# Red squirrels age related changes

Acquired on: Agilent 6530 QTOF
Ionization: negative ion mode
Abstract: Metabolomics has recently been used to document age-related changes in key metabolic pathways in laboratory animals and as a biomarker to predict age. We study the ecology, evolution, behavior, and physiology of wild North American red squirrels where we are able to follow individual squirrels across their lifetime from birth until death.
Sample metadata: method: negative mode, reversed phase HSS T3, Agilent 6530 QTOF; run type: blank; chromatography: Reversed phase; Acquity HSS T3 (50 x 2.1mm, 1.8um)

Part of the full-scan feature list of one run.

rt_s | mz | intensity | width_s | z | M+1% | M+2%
1331 | 269.210 | 2.9e3 | 5 | 1 | 20 | -
1332 | 626.277 | 6.5e3 | 4 | 1 | 40 | 15
1332 | 794.591 | 5.6e3 | 4 | 1 | 48 | 16
1332 | 614.344 | 5.4e3 | 3 | - | - | -
1332 | 269.213 | 3.3e3 | 7 | 1 | 18 | -
1332 | 354.115 | 1.5e3 | 3 | - | - | -
1332 | 947.612 | 2.6e3 | 3 | 1 | 65 | -
1332 | 451.336 | 2.3e3 | 5 | - | - | -
1332 | 600.288 | 2.0e3 | 8 | - | - | -
1332 | 599.304 | 1.4e3 | 4 | - | - | -
1332 | 520.266 | 1.3e3 | 4 | - | - | -
1332 | 471.346 | 1.3e3 | 7 | - | - | -
1332 | 688.266 | 1.3e3 | 4 | - | - | -
1333 | 526.295 | 6.7e3 | 3 | - | - | -
1333 | 339.254 | 4.8e3 | 9 | 1 | 23 | -
1333 | 337.232 | 2.1e3 | 4 | - | - | -
1333 | 134.864 | 1.6e3 | 8 | - | - | -
1333 | 677.316 | 1.3e3 | 3 | - | - | -
1333 | 335.237 | 5.6e3 | 5 | - | - | -
1333 | 437.326 | 5.5e3 | 7 | 1 | 30 | -
1333 | 375.254 | 2.8e3 | 4 | 1 | 36 | -
1334 | 257.212 | 3.8e3 | 3 | - | - | -
1334 | 347.258 | 3.1e3 | 5 | 1 | 29 | -
1334 | 505.346 | 2.1e3 | 3 | - | - | -
1334 | 357.216 | 1.9e3 | 4 | - | - | -
1334 | 522.327 | 1.5e3 | 4 | - | - | -
1334 | 580.316 | 6.7e3 | 3 | 1 | 38 | 38
1334 | 381.262 | 5.1e3 | 5 | 1 | 31 | -
1334 | 658.333 | 3.4e3 | 3 | 1 | 33 | -
1334 | 134.892 | 3.2e3 | 5 | - | - | -
1334 | 185.118 | 2.8e3 | 3 | - | - | -
1334 | 321.176 | 2.5e3 | 5 | 1 | 23 | -
1334 | 459.312 | 1.8e3 | 5 | - | - | -
1334 | 136.892 | 1.7e3 | 6 | - | - | -
1334 | 478.301 | 1.5e3 | 4 | - | - | -
1334 | 529.346 | 1.5e3 | 5 | - | - | -
1334 | 213.186 | 1.4e3 | 3 | - | - | -
1334 | 648.309 | 1.3e3 | 3 | - | - | -
1334 | 487.312 | 1.3e3 | 9 | - | - | -
1335 | 325.186 | 4.9e3 | 6 | 1 | 22 | -
1335 | 101.935 | 4.0e3 | 6 | - | - | -
1335 | 387.253 | 2.2e3 | 6 | 1 | 27 | -
1335 | 128.950 | 2.2e3 | 5 | - | - | -
1335 | 119.907 | 1.6e3 | 5 | - | - | -
1335 | 110.976 | 1.6e3 | 7 | - | - | -
1335 | 98.939 | 1.6e3 | 5 | - | - | -
1335 | 457.333 | 1.4e3 | 4 | - | - | -
1335 | 327.252 | 1.4e3 | 5 | - | - | -
1335 | 504.320 | 1.3e3 | 3 | - | - | -
1335 | 146.924 | 1.3e3 | 14 | - | - | -
1335 | 144.923 | 8.9e3 | 7 | - | - | -
1335 | 502.295 | 5.4e3 | 4 | - | - | -
1335 | 479.336 | 4.6e3 | 6 | - | - | -
1335 | 351.254 | 3.6e3 | 6 | 1 | 25 | -
1335 | 174.955 | 3.3e3 | 5 | - | - | -
1335 | 369.242 | 3.1e3 | 3 | - | - | -
1335 | 321.240 | 2.8e3 | 4 | - | - | -
1335 | 386.259 | 2.6e3 | 2 | - | - | -
1335 | 163.897 | 2.4e3 | 5 | - | - | -
1335 | 509.373 | 2.0e3 | 5 | - | - | -
1335 | 407.274 | 1.9e3 | 2 | - | - | -
1335 | 117.929 | 1.8e3 | 7 | - | - | -
1335 | 279.165 | 1.8e3 | 3 | - | - | -
1335 | 568.360 | 1.7e3 | 5 | - | - | -
1335 | 778.512 | 1.4e3 | 7 | - | - | -
1336 | 481.349 | 6.8e3 | 6 | 1 | 39 | -
1336 | 363.253 | 5.5e3 | 5 | 1 | 24 | -
1336 | 462.329 | 2.2e3 | 6 | - | - | -
1336 | 485.326 | 2.1e3 | 3 | - | - | -
1336 | 319.247 | 2.0e3 | 4 | - | - | -
1336 | 449.324 | 2.0e3 | 4 | - | - | -
1336 | 607.454 | 1.6e3 | 3 | - | - | -
1336 | 259.192 | 1.3e3 | 2 | - | - | -
1336 | 598.291 | 6.0e3 | 2 | - | - | -
1336 | 676.306 | 5.7e3 | 2 | 1 | 32 | -
1336 | 670.289 | 3.0e3 | 3 | 1 | 35 | -
1336 | 666.278 | 2.0e3 | 2 | - | - | -
1336 | 604.319 | 1.8e3 | 2 | 1 | 57 | -
1336 | 744.292 | 1.6e3 | 6 | 1 | 37 | -
1336 | 974.666 | 1.3e3 | 3 | - | - | -
1337 | 626.277 | 8.7e3 | 7 | 1 | 38 | -
1337 | 860.601 | 4.1e3 | 3 | - | - | -
1337 | 379.270 | 3.2e3 | 9 | - | - | -
1337 | 613.267 | 2.7e3 | 11 | - | - | -
1337 | 958.676 | 2.1e3 | 3 | - | - | -
1339 | 714.505 | 1.2e3 | 7 | - | - | -
1339 | 271.227 | 8.7e3 | 3 | - | - | -
1339 | 255.232 | 2.1e3 | 5 | - | - | -
1339 | 766.554 | 1.3e3 | 5 | 1 | 44 | 43
1340 | 299.204 | 4.0e3 | 3 | 1 | 17 | -
1340 | 299.255 | 3.1e3 | 8 | 1 | 19 | -
1340 | 794.541 | 1.9e3 | 4 | - | - | -
1340 | 544.337 | 1.5e3 | 5 | - | - | -
1340 | 607.466 | 1.4e3 | 4 | - | - | -
1340 | 295.228 | 4.9e3 | 3 | - | - | -
1340 | 520.268 | 2.5e3 | 4 | - | - | -
1340 | 770.527 | 1.9e3 | 4 | 1 | 36 | -
1340 | 343.188 | 1.7e3 | 4 | - | - | -
1340 | 566.555 | 1.5e3 | 3 | - | - | -
1341 | 973.628 | 3.4e3 | 3 | - | - | -
